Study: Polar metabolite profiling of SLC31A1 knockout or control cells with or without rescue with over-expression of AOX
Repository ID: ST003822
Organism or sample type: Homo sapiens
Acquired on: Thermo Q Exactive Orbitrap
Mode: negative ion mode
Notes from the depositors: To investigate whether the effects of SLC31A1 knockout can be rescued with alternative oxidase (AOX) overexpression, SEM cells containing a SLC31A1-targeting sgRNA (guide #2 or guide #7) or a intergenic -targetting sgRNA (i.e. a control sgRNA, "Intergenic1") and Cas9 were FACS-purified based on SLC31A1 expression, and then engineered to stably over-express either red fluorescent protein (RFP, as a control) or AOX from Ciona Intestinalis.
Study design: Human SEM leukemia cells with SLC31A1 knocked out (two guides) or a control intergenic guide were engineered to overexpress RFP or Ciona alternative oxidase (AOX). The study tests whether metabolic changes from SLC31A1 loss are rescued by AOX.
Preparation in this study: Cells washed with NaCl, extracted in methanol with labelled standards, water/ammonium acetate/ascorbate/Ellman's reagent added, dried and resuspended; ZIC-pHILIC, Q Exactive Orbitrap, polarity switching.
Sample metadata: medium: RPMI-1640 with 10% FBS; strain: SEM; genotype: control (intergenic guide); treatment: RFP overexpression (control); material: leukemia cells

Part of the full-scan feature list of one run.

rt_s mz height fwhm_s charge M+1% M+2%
689 320.995 9.0e4 8 - - -
689 273.062 7.5e4 23 - - -
689 385.042 6.6e4 15 - - -
690 410.047 1.4e5 14 - - -
690 197.996 3.0e5 20 - - -
690 221.939 1.3e5 9 - - -
690 273.006 1.2e5 11 - - -
690 408.060 1.2e5 26 - - -
690 289.001 1.1e5 10 - - -
690 202.942 1.1e5 12 - - -
690 171.030 7.1e4 8 - - -
690 222.944 6.9e4 8 - - -
690 149.954 6.8e4 8 - - -
690 263.005 6.8e4 9 - - -
692 204.999 6.7e5 12 - - -
692 88.986 3.4e5 9 - - -
692 251.077 1.0e5 13 - - -
692 263.475 7.1e4 6 - - -
694 203.020 1.1e6 14 1 8 -
694 408.047 2.9e5 18 - - -
694 210.973 2.4e5 21 - - -
694 288.950 1.8e5 28 - - -
694 231.051 1.1e5 17 - - -
694 88.992 1.0e5 11 - - -
694 588.077 8.3e4 14 - - -
695 411.079 6.4e4 18 - - -
695 409.044 9.4e5 21 - - -
695 335.062 4.7e5 79 1 11 -
695 231.015 2.8e5 17 - - -
695 235.010 2.0e5 8 - - -
695 200.966 1.7e5 20 - - -
695 471.100 1.7e5 13 1 22 -
695 611.152 1.4e5 14 1 23 -
695 143.035 1.0e5 29 - - -
695 357.047 9.7e4 16 - - -
695 185.009 8.9e4 18 - - -
695 441.089 7.9e4 16 - - -
697 75.009 7.9e5 37 - - -
697 91.022 4.9e5 337 - - -
697 363.094 1.8e5 13 1 20 -
697 611.112 9.3e4 25 - - -
697 177.041 7.1e4 12 - - -
697 127.040 6.5e4 9 - - -
697 124.040 6.3e4 14 - - -
698 617.156 2.8e5 12 1 24 12
698 190.036 6.4e4 18 - - -
699 257.981 1.2e5 6 - - -
700 265.020 3.1e5 3 - - -
700 197.997 2.6e5 8 - - -
700 142.015 1.5e5 31 - - -
700 187.025 1.4e5 34 - - -
700 228.997 1.1e5 4 - - -
700 308.073 1.1e5 8 - - -
700 154.048 9.5e4 51 - - -
700 269.015 8.7e4 26 - - -
700 493.084 6.9e4 18 - - -
700 432.986 6.5e4 12 - - -
701 328.980 1.1e5 11 - - -
701 313.004 7.0e5 46 - - -
701 217.036 5.8e5 18 - - -
701 293.052 4.9e5 19 1 12 -
701 425.095 4.4e5 26 - - -
701 186.005 2.9e5 18 - - -
701 118.942 1.5e5 8 - - -
701 272.041 8.8e4 12 - - -
701 304.982 8.0e4 9 - - -
701 185.987 7.2e4 20 - - -
701 98.956 6.6e4 11 - - -
701 287.954 6.6e4 5 - - -
702 459.079 9.8e4 20 1 23 -
702 261.073 7.8e4 11 - - -
703 96.960 1.4e6 12 - - -
703 122.991 5.1e5 81 - - -
703 513.091 4.8e5 17 1 19 -
703 391.033 2.7e5 26 - - -
703 125.024 2.5e5 80 - - -
703 449.076 2.5e5 24 - - -
703 511.075 1.7e5 12 - - -
703 512.095 1.3e5 15 - - -
703 214.985 9.9e4 12 - - -
703 99.020 7.7e4 31 - - -
703 390.037 7.3e4 24 - - -
703 391.020 7.3e4 6 - - -
704 154.014 1.3e6 18 - - -
704 128.035 1.2e6 46 1 7 -
704 99.009 8.4e5 8 - - -
704 108.004 5.4e5 14 - - -
704 197.977 4.4e5 6 - - -
704 365.037 3.2e5 17 1 15 -
704 124.017 2.5e5 17 - - -
704 308.979 2.2e5 11 - - -
704 461.095 1.1e5 44 - - -
704 174.041 8.9e4 11 - - -
704 426.098 7.6e4 23 - - -
704 159.030 7.3e4 11 - - -
704 169.087 7.0e4 9 - - -
704 170.995 6.8e4 14 - - -
704 441.070 6.7e4 7 - - -
704 483.965 6.4e4 14 1 48 -
706 213.982 1.1e6 23 - - -
706 153.990 3.5e5 11 - - -
706 350.042 1.7e5 12 - - -
706 251.962 1.2e5 11 - - -
706 215.020 1.0e5 14 - - -
706 169.008 8.9e4 9 - - -
706 187.098 7.4e4 6 - - -
706 215.978 7.1e4 9 - - -
706 134.025 6.7e4 14 - - -
707 482.962 5.6e5 16 - - -
707 351.038 6.4e5 12 1 14 -
707 439.054 3.2e5 12 1 21 -
707 347.026 2.1e5 15 - - -
707 233.030 1.9e5 22 - - -
707 115.040 1.6e5 363 - - -
707 504.931 1.5e5 16 1 23 -
707 129.031 1.0e5 32 - - -
707 166.055 8.8e4 23 - - -
707 314.006 7.1e4 43 - - -
707 101.061 7.1e4 12 - - -
707 185.119 6.4e4 6 - - -
709 211.002 1.2e5 11 - - -
709 362.052 1.1e5 17 - - -
709 449.094 1.0e5 8 - - -
709 290.968 9.7e4 9 - - -
709 129.092 9.5e4 28 - - -
709 185.082 8.3e4 18 - - -
709 438.058 8.0e4 17 - - -
710 153.989 4.9e5 15 - - -
710 351.058 2.1e5 23 - - -
710 212.990 1.8e5 15 - - -
710 78.959 1.6e5 6 - - -
710 123.994 1.5e5 14 - - -
710 261.025 1.5e5 20 - - -
710 467.068 1.2e5 8 - - -
710 479.068 1.1e5 6 - - -
710 150.002 1.1e5 15 - - -
710 155.018 1.1e5 17 - - -
710 338.045 9.7e4 4 - - -
710 123.986 9.6e4 8 - - -
710 300.037 9.5e4 23 - - -
710 408.087 9.4e4 15 - - -
710 297.026 6.5e4 6 - - -
712 244.047 4.5e5 11 1 17 -
712 503.982 1.2e5 25 - - -
712 136.994 1.3e6 15 - - -
712 108.992 6.1e5 17 - - -
712 197.999 4.3e5 8 - - -
712 153.946 3.5e5 14 - - -
712 318.047 3.0e5 26 - - -
712 139.994 2.9e5 17 - - -
712 154.005 2.6e5 6 - - -
712 312.008 2.1e5 43 - - -
712 390.982 2.0e5 29 - - -
712 229.959 1.9e5 21 - - -
712 123.009 1.8e5 75 - - -
712 458.903 1.7e5 14 - - -
712 491.105 1.3e5 20 - - -
712 393.049 1.1e5 5 - - -
712 135.057 9.8e4 17 - - -
712 379.070 9.4e4 6 - - -
712 448.078 9.0e4 24 - - -
712 320.035 7.6e4 5 - - -
712 237.062 7.4e4 8 - - -
712 377.036 7.4e4 5 - - -
712 221.030 7.0e4 6 - - -
712 230.986 6.7e4 6 - - -
712 219.051 6.5e4 8 - - -
713 197.996 1.3e6 17 - - -
713 207.015 1.3e6 14 - - -
713 198.986 9.1e5 18 - - -
713 135.986 8.5e5 15 - - -
713 110.991 7.1e5 17 - - -
713 198.060 4.4e5 12 - - -
713 98.490 2.8e5 17 - - -
713 198.017 2.4e5 11 - - -
713 309.965 1.4e5 14 - - -
713 161.036 1.3e5 71 - - -
713 124.987 1.2e5 11 - - -
713 139.004 9.0e4 28 - - -
713 499.095 8.5e4 9 - - -
715 151.994 8.5e5 17 - - -
715 125.995 6.1e5 17 - - -
715 154.002 5.7e5 14 - - -
715 124.994 4.1e5 18 - - -
715 107.991 3.3e5 12 - - -
715 219.969 3.2e5 14 - - -
715 138.986 2.5e5 17 - - -
715 168.984 2.4e5 18 - - -
715 111.020 2.2e5 224 - - -
715 419.085 1.5e5 12 - - -
715 137.997 1.1e5 8 - - -
715 418.963 9.0e4 12 - - -
715 430.007 8.9e4 5 - - -
715 233.155 7.9e4 9 - - -
715 627.110 7.9e4 17 - - -
715 353.074 7.6e4 5 - - -
717 197.977 1.2e6 17 - - -
717 125.007 7.1e5 17 - - -
717 197.913 5.1e5 15 - - -
717 338.990 3.9e5 18 - - -
